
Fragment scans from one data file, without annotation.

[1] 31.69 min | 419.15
strong (>30%): 419.151
weak (<5%): 116.930 267.069 363.092 375.106 376.100 391.156 392.159 393.101 401.145 404.126
